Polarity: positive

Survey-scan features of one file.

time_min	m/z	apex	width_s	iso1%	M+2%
12.63	118.964	6.6e0	5	-	-
12.65	111.519	3.2e1	12	-	-
12.65	112.514	2.4e1	5	-	-
12.65	161.973	6.1e0	8	-	-
12.67	154.967	2.4e1	26	-	-
12.67	184.924	1.9e1	14	-	-
12.67	100.192	7.1e0	8	-	-
12.69	391.276	1.4e1	7	-	-
12.69	174.965	1.1e1	9	-	-
12.69	183.923	8.2e0	7	-	-
12.69	267.898	6.1e0	10	-	-
12.70	503.165	4.1e1	12	-	-
12.70	125.961	1.0e1	9	-	-
12.72	429.239	2.5e1	10	-	-
12.72	505.153	1.9e1	7	-	-
12.72	153.126	1.6e1	26	-	-
12.74	153.956	1.7e1	5	-	-
12.74	468.387	1.2e1	9	-	-
12.74	252.856	1.1e1	14	-	-
12.74	178.990	6.3e0	4	-	-
12.75	187.924	2.9e1	28	-	-
12.75	135.968	2.1e1	16	-	-
12.75	189.927	1.2e1	17	-	-
12.75	181.927	1.2e1	7	-	-
12.75	313.902	1.2e1	9	-	-
12.77	158.961	2.4e1	27	-	-
12.79	149.934	2.2e1	35	-	-
12.79	147.931	2.0e1	9	-	-
12.79	128.030	1.3e1	21	-	-
12.80	245.880	2.7e1	17	-	-
12.80	291.887	2.2e1	24	-	-
12.80	113.013	1.6e1	13	-	-
12.80	112.515	1.3e1	9	-	-
12.80	102.008	8.1e0	9	-	-
12.82	281.050	1.4e1	23	-	-
12.84	108.905	1.1e1	9	-	-
12.84	248.865	8.1e0	5	-	-
12.86	182.962	4.4e1	11	-	-
12.87	156.990	1.1e1	9	-	-
12.87	153.121	1.0e1	14	-	-
12.87	102.093	1.0e1	4	-	-
12.87	100.235	8.1e0	15	-	-
12.87	108.911	6.3e0	10	-	-
12.91	135.927	9.1e0	18	-	-
12.91	172.988	8.8e0	15	-	-
12.91	410.352	6.1e0	10	-	-
12.92	114.957	2.2e1	10	-	-
12.96	137.963	1.9e1	11	-	-
12.96	102.507	1.8e1	30	-	-
12.97	391.270	1.6e1	5	-	-
12.97	106.908	7.7e0	16	-	-
12.99	263.894	7.1e0	8	-	-
13.01	185.984	1.3e1	22	-	-
13.01	295.879	1.1e1	13	-	-
13.01	153.957	9.8e0	19	-	-
13.03	228.233	1.4e1	9	-	-
13.03	181.921	1.2e1	6	-	-
13.03	108.961	1.0e1	8	-	-
13.03	109.967	8.1e0	12	-	-
13.04	100.959	3.2e1	20	-	-
13.04	124.964	1.3e1	12	-	-
13.04	100.146	6.1e0	6	-	-
13.06	250.866	1.9e1	12	-	-
13.06	291.895	1.5e1	12	-	-
13.06	306.886	7.1e0	13	-	-
13.08	158.963	2.7e1	9	-	-
13.08	678.477	1.9e1	6	-	-
13.08	156.994	1.1e1	5	-	-
13.08	102.009	9.3e0	8	-	-
13.09	142.992	2.6e1	19	-	-
13.09	634.444	2.1e1	14	-	-
13.09	161.965	8.1e0	8	-	-
13.11	246.877	1.0e1	12	-	-
13.11	313.901	1.0e1	9	-	-
13.11	103.962	1.0e1	19	-	-
13.11	109.513	8.1e0	19	-	-
13.13	590.421	2.8e1	7	-	-
13.13	244.882	1.2e1	9	-	-
13.13	171.149	1.1e1	10	-	-
13.13	181.926	1.0e1	20	-	-
13.13	189.921	8.1e0	13	-	-
13.13	100.140	8.1e0	8	-	-
13.13	100.405	6.1e0	6	-	-
13.14	293.881	1.3e1	9	-	-
13.14	284.909	1.0e1	5	-	-
13.14	102.007	7.1e0	11	-	-
13.16	241.882	2.9e1	32	-	-
13.16	154.967	1.2e1	7	-	-
13.16	468.378	9.1e0	12	-	-
13.16	124.961	7.1e0	21	-	-
13.18	116.961	1.2e1	7	-	-
13.18	146.956	8.1e0	12	-	-
13.18	526.424	6.1e0	9	-	-
13.18	335.280	5.1e0	9	-	-
13.20	111.519	3.2e1	14	-	-
13.20	113.014	2.6e1	7	-	-
13.20	112.516	2.4e1	8	-	-
13.20	128.030	9.1e0	17	-	-
13.20	239.895	5.1e0	6	-	-
13.21	458.345	1.4e1	7	-	-
